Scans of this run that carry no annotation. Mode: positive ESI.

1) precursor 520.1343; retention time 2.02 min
No.	Peak m/z	relative abundance
1	520.137	74
2	501.155	9
3	484.184	3
4	465.151	3
5	377.083	4
6	375.088	8
7	366.083	5
8	357.111	3
9	356.107	12
10	355.101	53
11	335.047	3
12	331.101	8
13	327.041	3
14	321.026	4
15	309.024	3
16	294.054	4
17	288.066	3
18	285.048	3
19	267.013	3
20	239.040	4
21	237.023	4
22	233.039	3
23	225.147	2
24	219.018	6
25	215.034	4
26	207.139	7
27	203.022	3
28	201.008	3
29	194.054	14
30	193.049	100
31	189.133	3
32	178.025	4
33	158.998	3
34	152.104	5
35	147.066	3
36	87.007	3

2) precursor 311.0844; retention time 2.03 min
No.	Peak m/z	relative abundance
1	309.196	3
2	309.130	6
3	299.085	3
4	291.040	10
5	291.015	5
6	289.074	5
7	288.069	48
8	284.813	3
9	279.071	3
10	275.038	3
11	273.026	8
12	246.073	5
13	237.022	5
14	227.043	4
15	219.015	3
16	203.022	5
17	201.007	12
18	194.055	8
19	193.049	100
20	189.006	3
21	185.025	3
22	176.993	4
23	175.038	3
24	161.013	4
25	158.991	5
26	152.025	10
27	151.035	4
28	150.030	5
29	149.011	4
30	147.112	3
31	147.000	4
32	137.059	4
33	131.003	7
34	116.986	6
35	112.987	6
36	110.969	3

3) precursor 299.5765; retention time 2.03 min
No.	Peak m/z	relative abundance
1	295.023	10
2	291.040	21
3	289.128	12
4	289.073	10
5	288.069	39
6	288.036	14
7	279.060	14
8	277.090	9
9	249.900	10
10	237.010	12
11	231.105	9
12	228.046	12
13	222.079	10
14	219.066	13
15	219.017	31
16	215.963	9
17	207.063	17
18	194.053	28
19	193.049	100
20	191.028	9
21	191.006	9
22	190.132	10
23	187.037	10
24	181.075	13
25	176.043	9
26	175.037	18
27	163.020	10
28	157.055	14
29	145.974	9
30	145.046	10
31	142.998	8
32	142.035	11
33	119.031	10
34	113.023	11
35	112.989	9
36	85.080	8

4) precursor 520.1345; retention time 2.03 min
No.	Peak m/z	relative abundance
1	520.134	73
2	518.215	11
3	518.157	10
4	502.158	7
5	501.151	7
6	448.120	8
7	443.070	8
8	406.104	13
9	400.159	7
10	356.104	8
11	355.101	71
12	342.113	7
13	331.099	9
14	281.082	9
15	273.104	9
16	259.092	14
17	233.039	10
18	209.153	9
19	208.072	7
20	207.134	19
21	207.065	99
22	197.121	8
23	194.052	13
24	193.047	100
25	191.024	7
26	188.909	7
27	179.070	8
28	175.039	26
29	173.015	12
30	168.074	8
31	161.128	8
32	147.114	8
33	147.064	10
34	147.043	11
35	129.053	10
36	119.047	12

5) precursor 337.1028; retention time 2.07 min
No.	Peak m/z	relative abundance
1	337.107	100
2	335.074	5
3	314.927	7
4	313.931	5
5	312.927	7
6	311.069	5
7	308.902	5
8	308.103	5
9	305.049	10
10	300.078	7
11	299.049	8
12	293.066	6
13	290.076	5
14	288.970	8
15	287.040	6
16	286.065	6
17	285.064	7
18	281.055	7
19	279.036	9
20	260.910	7
21	260.079	7
22	225.048	9
23	223.040	6
24	219.023	7
25	207.067	21
26	197.057	7
27	196.020	5
28	187.048	5
29	183.000	5
30	177.007	9
31	147.047	13
32	136.994	7
33	131.001	5
34	119.042	5
35	85.021	5
36	81.069	6

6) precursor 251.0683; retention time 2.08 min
No.	Peak m/z	relative abundance
1	251.070	100
2	249.135	9
3	248.941	7
4	244.961	9
5	238.081	12
6	234.949	25
7	230.993	12
8	229.939	9
9	227.037	9
10	224.099	13
11	220.074	17
12	205.012	10
13	192.936	7
14	189.053	9
15	177.025	5
16	171.086	11
17	158.994	11
18	145.044	15
19	143.035	13
20	128.042	9
21	127.106	5
22	117.052	15

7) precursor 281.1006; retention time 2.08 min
No.	Peak m/z	relative abundance
1	279.166	12
2	278.902	10
3	271.100	66
4	265.111	13
5	263.148	10
6	263.005	12
7	261.965	16
8	252.935	12
9	238.045	11
10	237.168	10
11	229.091	29
12	220.132	18
13	209.038	13
14	204.066	11
15	202.989	16
16	196.226	19
17	195.175	11
18	194.066	18
19	191.018	13
20	185.042	10
21	177.162	13
22	176.997	9
23	173.016	20
24	166.086	20
25	162.019	11
26	159.124	10
27	145.050	10
28	137.097	11
29	135.115	9
30	131.006	14
31	127.035	16
32	120.085	12
33	120.043	9
34	92.054	14
35	91.053	100
36	85.028	46

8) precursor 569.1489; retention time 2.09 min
No.	Peak m/z	relative abundance
1	569.149	100
2	567.150	3
3	566.235	4
4	526.150	3
5	525.157	8
6	512.584	4
7	496.360	4
8	492.144	3
9	487.833	3
10	471.812	3
11	458.179	3
12	409.126	7
13	408.108	4
14	407.084	4
15	393.122	4
16	384.135	3
17	381.112	3
18	354.348	3
19	338.103	9
20	337.103	10
21	336.707	3
22	321.096	14
23	289.053	12
24	274.981	3
25	271.040	9
26	248.104	3
27	247.096	5
28	247.039	3
29	245.067	3
30	229.085	13
31	228.066	3
32	225.051	3
33	201.090	3
34	189.005	3
35	147.050	4
36	143.032	4

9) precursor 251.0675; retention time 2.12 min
No.	Peak m/z	relative abundance
1	251.070	100
2	237.023	7
3	234.962	25
4	233.027	8
5	232.939	8
6	230.055	6
7	229.015	7
8	226.047	11
9	223.052	6
10	191.066	11
11	190.055	14
12	183.933	8
13	176.072	6
14	164.078	8
15	163.052	7
16	159.118	7
17	137.014	9
18	128.997	8
19	91.052	6

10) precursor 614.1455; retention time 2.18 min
No.	Peak m/z	relative abundance
1	614.148	63
2	611.209	21
3	610.580	17
4	596.141	16
5	589.189	17
6	554.971	14
7	533.352	19
8	455.916	16
9	450.123	16
10	419.790	17
11	417.161	15
12	416.057	18
13	411.134	18
14	410.102	60
15	361.965	15
16	340.057	38
17	289.059	14
18	273.928	14
19	266.037	14
20	265.028	25
21	264.026	15
22	261.877	14
23	259.103	15
24	257.080	30
25	247.024	17
26	211.020	20
27	207.059	23
28	205.050	100
29	205.024	14
30	189.052	23
31	188.036	20
32	177.040	26
33	175.040	35
34	153.052	17
35	131.045	34
36	121.024	14

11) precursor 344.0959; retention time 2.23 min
No.	Peak m/z	relative abundance
1	342.129	8
2	327.086	6
3	322.106	6
4	322.064	6
5	312.070	5
6	311.822	5
7	308.066	10
8	299.055	7
9	277.097	9
10	268.091	6
11	267.035	5
12	264.098	6
13	257.001	5
14	250.044	6
15	247.042	6
16	245.118	10
17	243.170	11
18	222.086	10
19	219.985	6
20	207.126	5
21	203.183	6
22	192.153	7
23	173.098	7
24	165.057	6
25	163.075	8
26	156.100	6
27	151.119	10
28	135.061	14
29	134.088	10
30	134.059	100
31	133.061	6
32	127.041	9
33	125.059	12
34	119.047	5
35	116.037	8
36	96.051	5

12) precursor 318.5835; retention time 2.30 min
No.	Peak m/z	relative abundance
1	309.071	22
2	308.073	9
3	307.075	100
4	302.243	9
5	301.037	9
6	299.086	12
7	298.873	10
8	298.065	15
9	293.081	10
10	280.088	12
11	275.896	10
12	274.070	13
13	269.912	9
14	255.109	10
15	250.087	9
16	243.110	10
17	241.021	13
18	237.027	15
19	234.923	10
20	232.044	9
21	230.069	16
22	229.083	10
23	216.964	9
24	212.118	13
25	200.050	9
26	199.027	9
27	193.089	11
28	193.059	12
29	192.050	9
30	189.008	10
31	176.999	9
32	176.043	21
33	147.041	10
34	134.070	10
35	131.082	11
36	105.077	10

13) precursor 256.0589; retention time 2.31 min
No.	Peak m/z	relative abundance
1	256.055	82
2	252.961	26
3	234.933	15
4	233.052	17
5	231.101	13
6	230.050	12
7	229.045	55
8	227.073	25
9	218.973	13
10	218.934	12
11	217.926	14
12	217.080	12
13	217.045	22
14	216.036	10
15	212.056	22
16	211.054	22
17	210.065	16
18	209.057	86
19	203.088	9
20	202.021	15
21	201.058	16
22	194.053	10
23	189.053	20
24	185.043	11
25	176.080	9
26	175.098	100
27	174.085	15
28	173.084	11
29	171.044	10
30	159.074	13
31	147.069	13
32	146.071	11
33	128.020	11
34	97.060	9
35	85.028	12
36	84.052	10

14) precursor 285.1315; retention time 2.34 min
No.	Peak m/z	relative abundance
1	285.130	100
2	283.085	9
3	283.044	6
4	274.034	5
5	273.041	6
6	270.142	5
7	270.076	8
8	266.088	6
9	264.073	7
10	262.945	7
11	261.038	4
12	259.097	4
13	255.056	6
14	239.883	5
15	239.046	4
16	234.988	4
17	230.083	6
18	227.087	7
19	222.981	8
20	221.080	4
21	220.052	26
22	212.965	5
23	204.070	6
24	203.181	4
25	203.023	3
26	201.011	4
27	197.050	7
28	195.123	5
29	188.027	5
30	176.040	5
31	160.107	4
32	139.995	4
33	108.095	8
34	103.039	4
35	100.072	5
36	81.069	5

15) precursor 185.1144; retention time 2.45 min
No.	Peak m/z	relative abundance
1	185.114	100
2	181.008	7
3	179.041	5
4	177.989	3
5	176.041	4
6	174.984	2
7	172.970	5
8	170.042	11
9	163.937	3
10	162.035	4
11	161.039	4
12	160.969	3
13	142.985	2
14	134.977	2
15	133.979	3
16	128.058	9
17	84.961	4

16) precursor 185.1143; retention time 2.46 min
No.	Peak m/z	relative abundance
1	185.114	100
2	182.046	3
3	179.042	9
4	178.991	2
5	175.014	2
6	174.982	3
7	172.965	6
8	171.087	2
9	171.043	4
10	170.042	6
11	169.079	2
12	162.059	4
13	161.035	5
14	161.014	3
15	160.965	3
16	157.015	1
17	152.953	2
18	147.039	3
19	145.041	3
20	143.975	1
21	142.985	8
22	142.961	1
23	134.022	3
24	133.976	14
25	114.968	2
26	108.068	4

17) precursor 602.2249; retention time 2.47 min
No.	Peak m/z	relative abundance
1	602.222	100
2	600.675	3
3	600.125	7
4	584.171	3
5	581.225	3
6	566.179	3
7	558.809	3
8	529.693	3
9	526.062	3
10	513.160	4
11	496.143	3
12	492.137	3
13	442.485	4
14	429.161	3
15	416.103	3
16	405.151	3
17	396.165	29
18	350.115	3
19	345.238	3
20	306.874	3
21	273.969	3
22	237.030	3
23	235.113	13
24	234.111	100
25	232.137	4
26	227.060	3
27	208.065	3
28	207.063	9
29	191.062	4
30	190.088	6
31	189.076	3
32	189.049	3
33	187.974	3
34	133.101	3
35	133.010	4
36	115.056	4

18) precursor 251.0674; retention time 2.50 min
No.	Peak m/z	relative abundance
1	251.068	100
2	249.111	7
3	245.070	7
4	245.048	7
5	243.057	8
6	240.101	8
7	240.043	11
8	239.058	12
9	239.023	7
10	234.988	7
11	234.941	24
12	233.078	9
13	233.002	11
14	231.006	11
15	230.063	12
16	229.122	8
17	229.089	6
18	227.070	8
19	227.001	7
20	216.925	7
21	212.972	7
22	210.040	7
23	203.942	10
24	198.930	8
25	195.056	8
26	187.153	8
27	162.992	10
28	159.994	8
29	120.046	7
30	105.029	6

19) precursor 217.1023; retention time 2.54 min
No.	Peak m/z	relative abundance
1	217.101	10
2	208.004	4
3	202.828	4
4	201.163	4
5	194.944	4
6	193.057	11
7	184.053	7
8	176.991	4
9	175.034	3
10	174.031	7
11	173.044	6
12	168.043	4
13	166.000	6
14	161.039	10
15	159.115	11
16	155.186	2
17	153.060	6
18	152.073	6
19	147.082	5
20	147.042	8
21	136.066	5
22	135.058	8
23	134.058	33
24	131.051	5
25	122.067	5
26	121.064	100
27	120.986	6
28	103.047	6
29	95.083	6
30	79.057	6

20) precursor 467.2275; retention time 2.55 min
No.	Peak m/z	relative abundance
1	453.189	10
2	435.179	8
3	428.165	6
4	427.220	14
5	425.194	100
6	411.183	7
7	407.182	12
8	389.166	6
9	383.183	8
10	367.198	8
11	339.195	9
12	309.147	8
13	239.140	6
14	236.122	8
15	235.114	7
16	225.093	10
17	213.092	13
18	209.099	8
19	205.050	14
20	201.160	12
21	197.092	6
22	195.119	9
23	193.121	6
24	187.076	11
25	187.041	6
26	175.078	9
27	169.099	13
28	161.057	49
29	157.106	6
30	153.055	5
31	149.059	10
32	145.100	33
33	133.065	20
34	119.084	13
35	105.013	5
36	95.047	6

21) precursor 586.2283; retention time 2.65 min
No.	Peak m/z	relative abundance
1	586.228	100
2	574.795	6
3	568.163	6
4	547.092	13
5	538.688	7
6	528.215	7
7	503.811	9
8	499.139	8
9	473.773	6
10	459.123	9
11	449.051	7
12	433.230	6
13	403.241	7
14	381.170	17
15	380.382	9
16	380.169	94
17	380.117	7
18	369.060	7
19	349.086	6
20	308.039	8
21	293.070	6
22	262.033	6
23	246.946	7
24	240.062	6
25	232.091	6
26	219.119	6
27	218.120	8
28	215.053	7
29	213.052	7
30	207.068	40
31	200.099	6
32	175.040	19
33	174.099	12
34	152.075	6
35	128.041	6
36	97.032	6

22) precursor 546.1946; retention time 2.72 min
No.	Peak m/z	relative abundance
1	544.313	14
2	544.232	8
3	525.184	9
4	499.911	12
5	498.666	6
6	497.172	9
7	493.822	7
8	486.935	7
9	448.098	7
10	423.166	7
11	386.156	9
12	382.065	6
13	337.002	7
14	286.070	8
15	285.076	85
16	283.049	7
17	281.100	6
18	257.261	7
19	253.125	8
20	241.111	10
21	240.102	100
22	229.080	10
23	224.106	12
24	223.098	7
25	222.089	12
26	219.140	9
27	207.064	7
28	207.028	6
29	176.116	7
30	167.076	8
31	165.049	6
32	159.081	8
33	145.032	7
34	127.048	7
35	121.103	8
36	105.029	9

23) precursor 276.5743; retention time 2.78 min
No.	Peak m/z	relative abundance
1	274.068	6
2	265.086	27
3	263.041	13
4	257.968	10
5	257.058	6
6	257.016	5
7	256.062	71
8	252.962	8
9	245.037	6
10	239.044	10
11	237.027	13
12	234.950	28
13	233.053	8
14	231.054	19
15	222.257	6
16	222.048	33
17	221.029	19
18	216.969	5
19	213.043	14
20	207.065	100
21	204.009	5
22	203.023	35
23	201.010	5
24	187.035	5
25	185.012	21
26	179.020	11
27	177.004	8
28	175.037	74
29	170.991	7
30	162.021	8
31	161.015	36
32	158.997	6
33	147.043	14
34	143.001	18
35	124.990	14
36	119.051	17

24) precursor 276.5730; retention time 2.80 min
No.	Peak m/z	relative abundance
1	265.066	25
2	263.049	8
3	259.103	7
4	257.966	10
5	257.067	8
6	256.795	7
7	256.061	53
8	252.964	19
9	242.059	9
10	239.052	7
11	234.950	35
12	234.071	7
13	233.034	8
14	229.085	8
15	222.041	34
16	221.031	47
17	208.066	21
18	207.063	100
19	207.007	9
20	203.022	32
21	198.930	18
22	189.003	11
23	185.012	28
24	179.020	19
25	175.039	68
26	171.037	8
27	164.049	7
28	161.064	8
29	161.009	15
30	160.008	9
31	158.996	11
32	147.044	84
33	143.000	16
34	131.049	7
35	119.046	9
36	83.050	9

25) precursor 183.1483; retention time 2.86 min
No.	Peak m/z	relative abundance
1	183.146	100
2	179.991	7
3	177.977	6
4	176.978	5
5	175.041	4
6	172.973	7
7	172.024	8
8	170.039	16
9	168.964	7
10	161.095	6
11	161.042	7
12	159.969	48
13	159.036	5
14	158.140	6
15	157.964	5
16	157.140	12
17	156.139	89
18	155.130	4
19	155.045	8
20	141.954	23
21	140.957	7
22	139.974	11
23	138.969	9
24	134.981	7
25	131.971	6
26	113.961	15
27	97.967	13
28	97.939	7
29	84.961	5

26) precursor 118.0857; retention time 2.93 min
No.	Peak m/z	relative abundance
1	118.085	100
2	107.493	10

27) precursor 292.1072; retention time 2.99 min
No.	Peak m/z	relative abundance
1	292.108	100
2	290.137	3
3	289.088	3
4	286.016	3
5	285.107	2
6	281.909	2
7	280.103	4
8	278.091	2
9	275.089	2
10	269.108	2
11	269.079	4
12	263.116	2
13	257.757	2
14	251.134	2
15	251.067	13
16	249.905	2
17	237.928	3
18	232.147	3
19	232.080	2
20	231.066	2
21	230.091	2
22	224.092	3
23	221.042	2
24	217.085	2
25	201.165	2
26	196.900	2
27	195.014	4
28	176.054	2
29	175.049	7
30	173.133	2
31	159.122	3
32	157.076	12
33	142.052	4
34	123.120	2
35	121.028	3
36	95.083	2

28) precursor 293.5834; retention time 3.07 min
No.	Peak m/z	relative abundance
1	291.035	5
2	285.028	5
3	284.068	6
4	283.095	5
5	281.115	7
6	272.090	4
7	261.027	25
8	259.047	16
9	251.930	4
10	251.068	22
11	245.089	5
12	243.011	11
13	237.030	12
14	233.079	5
15	225.107	20
16	225.008	5
17	224.106	86
18	219.012	13
19	218.960	5
20	217.037	7
21	201.005	14
22	200.042	6
23	193.038	15
24	191.019	5
25	183.035	5
26	177.008	4
27	175.027	19
28	173.012	5
29	161.015	4
30	159.001	14
31	157.018	22
32	153.010	4
33	131.001	4
34	116.984	8
35	105.032	100
36	81.032	4

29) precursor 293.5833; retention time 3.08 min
No.	Peak m/z	relative abundance
1	290.087	11
2	289.093	15
3	286.140	11
4	282.095	16
5	261.029	16
6	260.960	9
7	259.054	32
8	252.066	21
9	251.067	59
10	251.023	8
11	246.160	9
12	246.080	8
13	243.020	19
14	238.039	10
15	237.022	8
16	235.053	19
17	227.950	10
18	225.108	15
19	225.011	10
20	224.104	64
21	222.002	11
22	219.016	23
23	209.033	10
24	201.007	29
25	199.032	10
26	194.011	10
27	177.015	23
28	175.031	25
29	158.992	11
30	131.047	8
31	131.004	9
32	126.985	8
33	116.985	8
34	105.031	100
35	98.978	12
36	95.050	9

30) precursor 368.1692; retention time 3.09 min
No.	Peak m/z	relative abundance
1	368.168	99
2	366.120	8
3	360.165	9
4	359.661	20
5	359.159	100
6	358.747	6
7	358.010	6
8	355.167	5
9	351.160	10
10	351.104	6
11	350.666	22
12	350.161	45
13	338.167	6
14	330.093	6
15	325.778	6
16	321.125	6
17	303.088	6
18	290.118	5
19	270.090	12
20	269.124	5
21	251.055	8
22	237.031	16
23	235.007	6
24	229.102	9
25	227.062	6
26	207.055	6
27	201.004	6
28	186.093	9
29	173.132	8
30	173.096	5
31	169.049	5
32	137.095	6
33	133.100	9
34	123.080	8
35	121.100	12
36	87.042	7

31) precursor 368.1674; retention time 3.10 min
No.	Peak m/z	relative abundance
1	368.168	100
2	361.156	12
3	360.158	8
4	360.127	7
5	359.663	37
6	359.158	69
7	359.114	12
8	350.650	25
9	350.162	34
10	341.090	7
11	312.217	6
12	311.167	6
13	294.106	7
14	269.056	7
15	262.125	7
16	257.083	11
17	253.111	9
18	227.068	9
19	224.114	8
20	207.064	25
21	201.126	9
22	195.072	7
23	189.053	13
24	179.073	7
25	166.052	7
26	161.121	8
27	146.108	7
28	136.119	9
29	134.112	6
30	133.100	16
31	122.108	7
32	121.097	17
33	121.028	7
34	119.085	9
35	116.986	6
36	93.069	7

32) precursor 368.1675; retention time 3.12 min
No.	Peak m/z	relative abundance
1	368.165	100
2	361.156	25
3	360.914	23
4	359.154	25
5	358.154	19
6	354.086	12
7	352.679	13
8	350.655	32
9	350.154	54
10	347.020	12
11	337.064	20
12	321.908	13
13	310.038	15
14	298.034	12
15	285.031	19
16	278.991	12
17	276.097	11
18	253.084	16
19	252.058	13
20	250.072	12
21	246.057	13
22	244.109	12
23	225.071	12
24	219.013	13
25	187.038	13
26	177.026	11
27	175.041	36
28	175.022	14
29	173.135	16
30	158.997	25
31	148.162	14
32	147.045	18
33	140.058	14
34	135.046	14
35	121.099	18
36	85.026	25

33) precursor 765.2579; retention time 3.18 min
No.	Peak m/z	relative abundance
1	724.227	8
2	720.231	6
3	719.226	21
4	703.216	14
5	702.219	30
6	701.216	100
7	617.199	6
8	600.183	5
9	599.181	7
10	582.175	5
11	581.165	15
12	561.236	10
13	539.166	6
14	538.189	5
15	537.183	4
16	519.229	9
17	519.173	11
18	511.162	7
19	502.217	6
20	501.216	22
21	493.155	7
22	484.214	8
23	483.207	17
24	465.200	10
25	458.227	5
26	457.225	11
27	440.218	12
28	439.215	26
29	422.205	9
30	421.205	18
31	413.205	5
32	409.204	8
33	403.195	5
34	395.192	4
35	391.193	5
36	375.167	5

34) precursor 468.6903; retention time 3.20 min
No.	Peak m/z	relative abundance
1	468.690	100
2	461.701	2
3	460.674	3
4	460.180	8
5	458.146	3
6	454.697	3
7	450.693	2
8	432.852	2
9	430.194	2
10	429.796	2
11	421.223	2
12	405.158	2
13	403.761	2
14	397.653	3
15	395.659	2
16	392.159	2
17	390.657	3
18	389.200	3
19	377.658	2
20	333.139	2
21	321.080	2
22	313.982	3
23	306.943	2
24	296.126	5
25	293.135	2
26	289.093	2
27	271.034	2
28	239.042	2
29	233.097	2
30	213.087	3
31	203.174	2
32	181.068	2
33	143.060	2
34	131.072	2
35	130.064	7
36	117.032	2

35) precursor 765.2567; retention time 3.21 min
No.	Peak m/z	relative abundance
1	763.280	5
2	724.235	5
3	720.218	6
4	719.221	13
5	704.206	5
6	703.220	16
7	702.219	29
8	701.213	100
9	599.182	6
10	537.177	13
11	529.196	5
12	521.150	5
13	513.173	9
14	511.175	7
15	501.209	11
16	501.114	5
17	493.162	8
18	484.224	5
19	483.204	23
20	475.184	7
21	465.195	14
22	457.224	9
23	441.193	5
24	440.217	5
25	439.216	21
26	422.220	7
27	421.203	14
28	413.205	5
29	409.208	5
30	391.216	4
31	367.191	4
32	295.206	5
33	221.071	6
34	213.084	5
35	207.062	8
36	133.097	5

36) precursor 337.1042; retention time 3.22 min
No.	Peak m/z	relative abundance
1	337.102	100
2	335.211	4
3	334.082	4
4	333.082	3
5	313.928	3
6	312.926	10
7	308.947	3
8	307.044	4
9	295.912	4
10	294.919	3
11	285.029	6
12	279.051	5
13	278.004	3
14	273.044	4
15	270.025	5
16	265.024	3
17	263.088	6
18	238.988	8
19	237.029	14
20	221.189	4
21	218.117	4
22	209.129	4
23	202.992	3
24	170.049	6
25	160.987	4
26	159.003	6
27	109.017	2

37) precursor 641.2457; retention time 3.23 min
No.	Peak m/z	relative abundance
1	537.194	7
2	517.222	2
3	505.281	4
4	505.241	2
5	463.268	3
6	445.258	4
7	443.240	5
8	409.220	2
9	385.236	4
10	376.149	3
11	375.145	20
12	375.085	4
13	361.211	2
14	357.133	3
15	345.218	2
16	259.169	2
17	229.081	2
18	225.164	2
19	215.101	4
20	214.093	18
21	213.090	100
22	195.082	6
23	185.133	2
24	167.080	2
25	157.064	3

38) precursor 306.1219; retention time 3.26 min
No.	Peak m/z	relative abundance
1	306.123	100
2	287.044	6
3	285.046	8
4	274.903	5
5	267.069	8
6	265.080	4
7	262.103	6
8	260.101	6
9	259.105	18
10	259.052	7
11	249.102	16
12	245.079	11
13	245.052	6
14	236.061	6
15	234.952	4
16	229.054	5
17	228.041	8
18	227.065	7
19	219.018	4
20	216.040	10
21	215.889	5
22	208.990	4
23	199.039	6
24	198.076	5
25	197.045	7
26	191.019	11
27	189.067	16
28	178.987	4
29	173.042	6
30	171.095	9
31	164.036	6
32	160.008	5
33	151.827	10
34	131.076	7
35	130.065	34
36	95.015	7

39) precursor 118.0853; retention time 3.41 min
No.	Peak m/z	relative abundance
1	118.084	100
2	106.997	11
3	96.017	7
4	80.990	5

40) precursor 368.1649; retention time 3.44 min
No.	Peak m/z	relative abundance
1	368.167	100
2	366.141	10
3	366.041	6
4	360.169	5
5	359.165	7
6	357.148	5
7	347.014	9
8	342.001	6
9	328.126	6
10	326.789	6
11	316.900	5
12	290.073	8
13	287.081	5
14	282.069	8
15	277.102	6
16	262.060	8
17	259.053	5
18	255.127	6
19	250.072	5
20	247.133	5
21	241.936	6
22	237.030	8
23	218.047	5
24	217.104	5
25	214.084	5
26	213.075	5
27	207.069	7
28	205.020	5
29	197.100	8
30	185.096	11
31	185.032	7
32	177.050	6
33	165.088	5
34	145.050	8
35	109.024	6
36	84.007	5

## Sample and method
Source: Citrus sinensis
Acquired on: maXis 4G
Preparation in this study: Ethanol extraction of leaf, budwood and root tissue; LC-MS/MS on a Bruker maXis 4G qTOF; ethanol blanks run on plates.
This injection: disease rating: 4; material: Roots; strain: Ruby Red scion; health: Sick; genotype: rootstock 897 (Cleo x Flying Dragon Trifoliate); setting: orchard grove; extract: ethanol
Title: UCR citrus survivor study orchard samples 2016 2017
